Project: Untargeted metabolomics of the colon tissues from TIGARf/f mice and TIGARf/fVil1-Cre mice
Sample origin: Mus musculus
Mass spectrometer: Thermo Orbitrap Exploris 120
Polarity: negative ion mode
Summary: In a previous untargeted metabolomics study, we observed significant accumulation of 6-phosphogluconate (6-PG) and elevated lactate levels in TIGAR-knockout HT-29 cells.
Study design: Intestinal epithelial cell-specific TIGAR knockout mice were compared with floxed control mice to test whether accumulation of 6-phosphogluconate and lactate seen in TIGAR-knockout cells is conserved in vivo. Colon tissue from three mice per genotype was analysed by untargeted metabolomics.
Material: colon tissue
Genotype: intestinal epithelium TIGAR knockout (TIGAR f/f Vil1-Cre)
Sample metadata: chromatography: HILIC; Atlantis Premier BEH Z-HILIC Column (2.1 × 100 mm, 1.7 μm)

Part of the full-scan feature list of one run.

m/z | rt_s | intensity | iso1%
410.987 | 258 | 7.8e5 | -
423.112 | 258 | 4.9e5 | 22
918.979 | 258 | 3.6e5 | -
283.029 | 258 | 1.6e6 | 9
341.108 | 258 | 1.6e6 | -
307.998 | 258 | 5.1e5 | -
836.976 | 258 | 3.6e5 | -
390.000 | 258 | 6.3e5 | -
447.138 | 258 | 4.0e5 | -
365.135 | 259 | 1.0e6 | 22
279.233 | 259 | 3.6e5 | -
168.989 | 259 | 9.3e5 | -
119.017 | 260 | 6.4e5 | -
83.025 | 260 | 5.8e5 | -
202.026 | 260 | 5.5e5 | -
754.973 | 260 | 4.3e5 | -
672.970 | 260 | 4.1e5 | -
143.991 | 260 | 1.5e6 | -
203.023 | 260 | 6.4e5 | -
241.131 | 261 | 3.6e5 | -
164.039 | 261 | 4.3e5 | -
146.966 | 261 | 8.1e5 | -
168.989 | 261 | 7.7e5 | -
119.017 | 261 | 8.5e5 | 5
195.051 | 261 | 4.8e5 | -
203.104 | 262 | 8.4e5 | 9
83.025 | 262 | 1.3e6 | 4
168.989 | 262 | 7.9e5 | -
101.024 | 262 | 5.1e5 | -
200.039 | 263 | 3.1e6 | 9
221.031 | 263 | 9.3e5 | -
165.040 | 263 | 7.6e5 | -
115.004 | 263 | 6.8e5 | -
343.124 | 263 | 5.9e5 | 14
203.023 | 263 | 6.4e5 | -
146.966 | 263 | 1.4e6 | -
119.017 | 263 | 1.0e6 | -
119.976 | 263 | 7.6e5 | -
147.030 | 263 | 4.4e5 | -
124.007 | 263 | 1.9e6 | -
162.077 | 263 | 8.1e5 | -
87.009 | 263 | 6.8e5 | -
85.004 | 263 | 5.2e5 | -
181.072 | 263 | 5.1e5 | -
174.041 | 264 | 9.8e5 | -
176.028 | 264 | 1.8e6 | -
83.025 | 264 | 1.2e6 | -
203.029 | 264 | 9.8e5 | -
135.030 | 264 | 2.6e6 | 4
129.019 | 264 | 1.5e6 | -
85.029 | 264 | 6.2e5 | -
118.051 | 264 | 3.6e6 | 4
177.040 | 264 | 7.6e5 | -
149.046 | 264 | 5.8e5 | -
145.062 | 265 | 1.6e6 | -
239.077 | 265 | 1.3e6 | -
177.029 | 265 | 1.0e6 | -
161.046 | 265 | 5.3e5 | -
159.002 | 265 | 3.8e5 | -
101.024 | 265 | 1.4e6 | -
254.088 | 265 | 4.7e5 | -
320.034 | 265 | 3.7e5 | -
113.024 | 265 | 1.6e6 | -
154.062 | 265 | 1.5e6 | -
177.040 | 265 | 8.1e5 | -
228.064 | 265 | 3.9e5 | -
156.028 | 266 | 1.7e6 | -
102.020 | 266 | 6.1e5 | -
101.024 | 266 | 2.2e6 | -
154.062 | 266 | 1.9e6 | -
175.020 | 266 | 1.6e6 | -
190.036 | 266 | 9.4e5 | -
171.039 | 266 | 6.7e5 | -
174.017 | 266 | 6.5e5 | -
145.014 | 266 | 3.5e5 | -
112.052 | 266 | 3.7e6 | -
173.009 | 266 | 1.9e6 | -
127.051 | 266 | 1.8e6 | -
230.039 | 266 | 7.4e5 | -
112.988 | 266 | 5.3e5 | -
203.023 | 266 | 4.1e5 | -
175.019 | 267 | 2.9e6 | -
175.018 | 267 | 1.0e6 | -
234.992 | 267 | 9.7e5 | -
216.036 | 267 | 6.1e5 | -
201.021 | 267 | 5.1e5 | -
187.098 | 267 | 3.7e5 | -
173.009 | 267 | 2.3e6 | -
260.002 | 267 | 5.6e5 | -
142.999 | 267 | 3.7e6 | 7
99.009 | 267 | 1.6e6 | -
219.032 | 267 | 4.8e5 | -
127.004 | 268 | 1.8e6 | -
242.076 | 268 | 1.3e6 | -
203.074 | 268 | 4.0e5 | -
254.015 | 268 | 3.6e5 | -
85.029 | 268 | 3.3e6 | -
191.020 | 268 | 2.1e6 | -
83.014 | 268 | 1.0e6 | -
103.004 | 268 | 8.1e5 | -
157.014 | 268 | 4.4e5 | -
247.047 | 268 | 4.0e5 | -
129.019 | 268 | 2.1e6 | -
72.993 | 268 | 1.8e6 | -
246.046 | 268 | 1.3e6 | -
281.249 | 268 | 5.3e5 | -
620.310 | 268 | 3.6e5 | -
84.045 | 268 | 4.4e5 | -
345.087 | 269 | 1.0e6 | -
72.017 | 269 | 8.4e5 | -
178.032 | 269 | 5.5e5 | -
146.065 | 269 | 2.9e6 | -
203.087 | 269 | 2.2e6 | -
211.001 | 269 | 1.0e6 | -
131.035 | 269 | 7.6e5 | -
119.035 | 269 | 5.0e5 | -
571.053 | 269 | 4.4e5 | -
152.996 | 269 | 3.6e5 | -
373.038 | 269 | 2.4e6 | 20
541.090 | 269 | 4.9e5 | -
351.056 | 269 | 4.3e5 | -
203.023 | 269 | 3.8e5 | -
343.075 | 270 | 2.2e6 | 17
358.046 | 270 | 1.2e6 | 35
133.014 | 270 | 9.4e5 | -
349.058 | 270 | 4.5e5 | -
147.066 | 270 | 4.4e5 | -
389.012 | 270 | 3.9e5 | -
175.031 | 270 | 2.2e6 | -
201.071 | 270 | 1.2e6 | -
175.033 | 270 | 9.4e5 | -
146.059 | 270 | 7.6e5 | -
84.045 | 270 | 5.5e5 | -
175.035 | 270 | 4.5e5 | -
73.029 | 270 | 1.6e6 | -
481.164 | 270 | 1.5e6 | -
109.041 | 271 | 2.8e6 | -
649.215 | 271 | 7.8e5 | 28
101.072 | 271 | 7.2e5 | -
395.116 | 271 | 4.5e5 | -
497.138 | 271 | 4.4e5 | -
329.087 | 271 | 1.2e6 | 15
665.189 | 271 | 4.2e5 | -
257.078 | 271 | 4.1e5 | -
142.999 | 271 | 2.5e6 | -
487.178 | 271 | 1.0e6 | 15
87.009 | 271 | 3.7e6 | -
227.065 | 271 | 2.4e6 | -
168.989 | 271 | 9.5e5 | -
333.092 | 272 | 4.8e5 | -
179.056 | 272 | 1.4e6 | -
322.113 | 272 | 1.2e6 | 13
167.044 | 272 | 6.3e5 | -
321.083 | 273 | 7.9e5 | -
239.040 | 273 | 6.5e5 | -
203.023 | 273 | 5.5e5 | -
388.109 | 273 | 5.5e5 | 16
128.035 | 273 | 1.9e6 | -
250.018 | 273 | 3.5e5 | -
471.183 | 273 | 2.2e6 | 23
83.025 | 273 | 6.1e5 | -
129.019 | 273 | 2.3e6 | -
171.006 | 273 | 5.3e5 | -
142.020 | 273 | 4.1e5 | -
325.114 | 274 | 2.6e6 | 14
179.056 | 274 | 2.5e6 | -
147.030 | 274 | 2.8e6 | -
75.009 | 274 | 1.5e6 | -
402.164 | 274 | 1.3e6 | 16
162.077 | 274 | 8.5e5 | -
168.078 | 274 | 6.2e5 | 11
95.025 | 274 | 5.9e5 | -
156.991 | 274 | 3.6e5 | -
272.044 | 274 | 3.5e5 | -
129.019 | 274 | 3.2e6 | -
737.227 | 274 | 3.5e5 | -
179.056 | 275 | 2.6e6 | -
299.097 | 275 | 1.8e6 | 14
118.051 | 275 | 1.4e6 | 6
457.167 | 275 | 8.3e5 | 20
234.025 | 275 | 5.5e5 | -
101.024 | 275 | 1.8e6 | -
277.140 | 275 | 7.7e5 | 13
88.040 | 276 | 3.6e6 | -
87.009 | 276 | 2.1e6 | -
135.030 | 276 | 1.8e6 | -
305.135 | 276 | 1.3e6 | -
99.009 | 276 | 1.2e6 | -
216.024 | 276 | 1.1e6 | -
162.077 | 276 | 9.5e5 | 15
348.086 | 276 | 7.5e5 | -
70.030 | 276 | 7.0e5 | -
134.047 | 276 | 6.6e5 | -
430.156 | 276 | 5.1e5 | -
346.127 | 276 | 3.9e5 | -
655.223 | 276 | 1.3e6 | 23
243.077 | 276 | 6.3e5 | 20
111.020 | 276 | 3.6e5 | -
272.086 | 276 | 1.5e6 | -
770.301 | 276 | 4.8e5 | -
